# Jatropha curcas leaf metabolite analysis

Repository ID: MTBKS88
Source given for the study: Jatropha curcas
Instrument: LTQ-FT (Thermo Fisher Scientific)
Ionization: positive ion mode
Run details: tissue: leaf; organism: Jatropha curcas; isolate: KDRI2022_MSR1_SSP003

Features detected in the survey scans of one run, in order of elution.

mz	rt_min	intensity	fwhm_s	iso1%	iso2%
389.217	25.81	1.1e4	11	-	-
405.208	25.81	6.9e3	48	28	-
305.142	25.81	6.8e3	105	-	-
553.930	25.81	6.4e3	14	-	-
1120.730	25.81	4.8e3	71	-	-
788.313	25.86	8.4e3	11	40	-
311.001	25.86	6.7e3	49	-	-
818.413	25.86	4.1e3	8	-	-
579.270	25.86	3.7e3	62	-	-
266.233	25.86	3.5e3	14	-	-
539.592	25.86	3.3e3	19	-	-
551.352	25.86	3.2e3	19	-	-
208.039	25.89	6.2e3	30	-	-
405.196	25.89	5.8e3	54	-	-
382.029	25.89	5.0e3	6	-	-
541.282	25.89	4.6e3	37	-	-
635.296	25.89	3.6e3	25	-	-
553.588	25.89	2.7e3	44	101	-
213.018	25.89	2.7e3	30	-	-
304.641	25.91	1.0e4	17	-	-
381.036	25.91	1.0e4	17	-	-
610.212	25.91	6.5e3	70	-	-
405.447	25.91	5.3e3	25	-	-
208.038	25.91	4.4e3	24	-	-
1125.653	25.91	3.7e3	30	-	-
229.141	25.91	3.3e3	10	-	-
539.544	25.91	3.2e3	19	-	-
469.339	25.91	3.1e3	177	-	-
475.179	25.91	3.0e3	8	-	-
625.266	25.91	2.9e3	28	-	-
235.174	25.91	2.9e3	16	-	-
810.941	25.94	5.9e3	49	50	-
1123.726	25.94	4.5e3	24	-	-
632.267	25.94	2.8e3	28	-	-
382.029	25.97	6.9e3	9	-	-
818.984	25.99	1.3e4	61	-	-
1123.648	25.99	1.0e4	223	-	-
570.325	25.99	8.2e3	38	60	-
587.137	25.99	6.1e3	14	-	-
812.977	25.99	4.6e3	24	-	-
597.182	25.99	3.2e3	12	-	-
611.278	25.99	2.9e3	33	-	-
814.989	26.02	2.1e4	66	-	-
304.641	26.02	1.0e4	40	-	-
249.206	26.02	7.9e3	9	-	-
309.004	26.02	5.8e3	49	-	-
236.182	26.02	5.4e3	17	-	-
405.459	26.02	5.1e3	24	-	-
818.968	26.02	4.1e3	36	-	-
359.754	26.02	3.6e3	39	-	-
626.279	26.02	3.6e3	24	-	-
820.980	26.02	3.5e3	37	-	-
541.616	26.02	3.4e3	16	-	-
822.914	26.02	3.0e3	11	-	-
266.233	26.04	4.6e3	11	-	-
832.898	26.04	3.2e3	33	-	-
405.698	26.04	2.9e3	9	-	-
539.604	26.04	2.7e3	44	-	-
208.039	26.07	7.5e3	13	-	-
565.156	26.10	1.0e4	16	30	-
298.189	26.10	4.1e3	25	-	-
739.240	26.10	3.0e3	29	-	-
815.993	26.12	8.7e3	54	-	-
272.191	26.12	3.6e3	11	-	-
561.818	26.12	3.2e3	126	-	-
817.974	26.12	2.6e3	35	-	-
381.036	26.15	9.7e3	19	-	-
470.357	26.15	7.3e3	16	-	-
208.039	26.15	6.3e3	11	-	-
405.208	26.15	6.1e3	11	40	-
203.096	26.15	2.9e3	10	-	-
249.206	26.18	7.5e3	63	-	-
742.699	26.18	3.3e3	14	-	-
235.183	26.20	9.1e3	6	-	-
819.987	26.23	4.3e3	43	-	-
415.449	26.23	3.8e3	22	-	-
389.217	26.23	3.3e3	8	-	-
1125.652	26.23	3.0e3	29	-	-
469.354	26.25	2.0e4	63	-	-
553.262	26.25	1.5e4	64	-	-
843.455	26.25	5.6e3	19	-	-
382.029	26.25	5.2e3	16	-	-
814.945	26.25	4.5e3	43	-	-
788.272	26.25	4.2e3	13	39	-
272.192	26.25	3.5e3	13	-	-
411.199	26.25	3.4e3	6	-	-
788.299	26.25	3.0e3	11	-	-
832.397	26.25	2.8e3	55	-	-
391.285	26.28	2.7e3	11	-	-
743.032	26.31	2.9e3	16	-	-
405.459	26.33	4.9e3	13	-	-
492.339	26.33	2.8e3	48	-	-
266.233	26.36	3.6e3	19	-	-
405.208	26.39	5.2e3	11	42	-
382.029	26.42	5.2e3	11	-	-
381.036	26.47	7.7e3	8	-	-
298.189	26.50	3.3e3	19	-	-
415.449	26.52	3.6e3	15	-	-
609.237	26.52	2.7e3	34	-	-
359.749	26.55	3.3e3	48	-	-
